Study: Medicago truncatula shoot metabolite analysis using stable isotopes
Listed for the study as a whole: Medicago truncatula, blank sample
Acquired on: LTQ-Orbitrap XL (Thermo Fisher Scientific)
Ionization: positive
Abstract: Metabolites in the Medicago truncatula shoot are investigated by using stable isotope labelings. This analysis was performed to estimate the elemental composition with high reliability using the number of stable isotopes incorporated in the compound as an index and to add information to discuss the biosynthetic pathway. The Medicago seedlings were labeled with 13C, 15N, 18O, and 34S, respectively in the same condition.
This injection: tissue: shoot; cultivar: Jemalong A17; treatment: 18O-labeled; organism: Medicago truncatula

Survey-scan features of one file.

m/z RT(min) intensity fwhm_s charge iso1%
976.444 27.93 7.8e5 10 2 107
498.213 27.97 1.2e6 17 2 50
518.726 27.97 8.5e5 17 2 55
980.456 27.97 7.9e5 17 1 31
983.523 28.04 1.0e6 9 1 49
977.510 28.04 8.4e5 9 1 48
943.491 28.04 7.5e5 9 1 54
985.465 28.20 2.5e6 12 1 52
1002.492 28.20 9.2e5 12 1 49
840.386 28.31 9.7e5 10 1 36
500.271 28.39 1.0e6 10 1 24
667.301 28.54 1.5e6 11 1 33
665.297 28.54 1.1e6 8 1 40
973.503 28.54 9.4e5 9 1 49
442.229 28.56 5.1e7 9 1 20
447.184 28.56 1.8e7 12 1 20
866.425 28.56 5.1e6 9 1 38
351.129 28.56 4.5e6 9 1 14
849.398 28.56 4.3e6 9 1 38
249.061 28.56 4.1e6 9 1 11
369.140 28.56 3.4e6 9 1 15
425.203 28.56 1.9e6 9 1 20
247.045 28.56 1.8e6 9 1 9
231.050 28.56 1.8e6 9 1 11
470.261 28.56 1.7e6 9 1 21
656.274 28.56 1.6e6 9 2 66
444.176 28.56 1.6e6 12 2 45
317.124 28.56 1.6e6 9 1 17
673.257 28.56 1.6e6 8 1 26
333.119 28.56 1.4e6 9 1 16
177.149 28.56 1.4e6 9 1 9
201.040 28.56 1.3e6 9 1 10
868.372 28.56 1.0e6 9 2 86
127.039 28.56 9.6e5 9 1 7
335.134 28.56 9.3e5 9 1 15
871.380 28.56 7.6e5 9 1 40
353.145 28.56 7.4e5 9 1 16
232.078 28.62 7.7e5 16 1 14
471.233 28.84 1.8e6 10 1 23
488.260 28.84 9.9e5 10 1 23
493.215 28.84 9.0e5 8 1 21
177.149 28.87 1.0e6 10 1 9
866.424 28.87 7.6e5 8 1 44
519.242 29.28 1.1e6 11 1 25
171.149 29.51 1.4e6 14 1 9
967.539 29.98 1.3e6 11 1 51
965.535 29.98 8.3e5 11 1 50
961.526 30.02 2.9e6 11 1 54
420.223 30.06 1.3e6 9 1 21
396.223 30.09 1.5e6 11 1 19
401.179 30.09 1.0e6 11 1 18
229.589 30.09 8.0e5 11 2 23
420.223 30.44 1.8e6 9 1 21
676.282 30.83 1.2e6 12 1 33
470.260 31.01 6.1e6 10 1 22
475.216 31.01 1.7e6 10 1 24
470.260 31.32 1.7e7 11 1 22
475.216 31.32 5.4e6 11 1 23
922.486 31.32 1.7e6 7 1 43
345.155 31.32 1.6e6 11 1 17
363.165 31.32 1.0e6 11 1 19
472.207 31.32 9.9e5 9 2 47
217.073 31.32 7.8e5 11 2 19
482.260 31.60 1.8e6 9 1 23
465.234 31.60 1.0e6 9 1 24
447.223 31.60 7.5e5 9 1 22
470.260 31.83 1.9e6 12 1 22
482.260 31.99 9.5e5 11 1 23
719.344 32.15 8.5e5 8 2 79
484.276 32.18 2.9e7 12 1 23
489.231 32.18 8.8e6 10 1 23
950.518 32.18 4.3e6 8 1 47
955.474 32.18 1.6e6 8 1 47
592.332 32.76 4.0e6 11 1 28
597.287 32.76 2.3e6 11 1 27
590.328 32.76 2.2e6 11 1 28
575.305 32.76 1.7e6 11 1 27
595.283 32.76 1.3e6 11 1 28
573.301 32.76 9.3e5 11 1 26
484.276 33.03 3.0e6 12 1 23
489.231 33.03 9.9e5 12 1 23
1051.571 33.22 6.4e6 12 1 56
1049.567 33.22 3.2e6 12 1 55
1047.563 33.22 9.4e5 12 1 53
1045.559 33.22 7.9e5 12 1 61
316.285 33.29 9.8e5 12 1 20
949.539 33.49 9.4e6 12 1 50
947.535 33.49 4.7e6 12 1 52
943.527 33.49 1.8e6 14 1 53
484.276 33.57 1.5e6 11 1 23
1051.572 34.00 9.3e5 12 1 52
658.329 34.71 8.2e5 12 1 31
1035.540 34.75 1.2e6 14 1 54
947.524 34.91 1.4e6 12 1 47
945.520 34.91 7.3e5 12 1 53
199.181 35.30 2.0e6 9 1 12
1076.073 35.54 1.2e6 13 1 63
1075.071 35.54 8.7e5 13 - -
119.508 35.74 1.2e6 9 3 22
1075.571 35.78 2.3e7 16 1 58
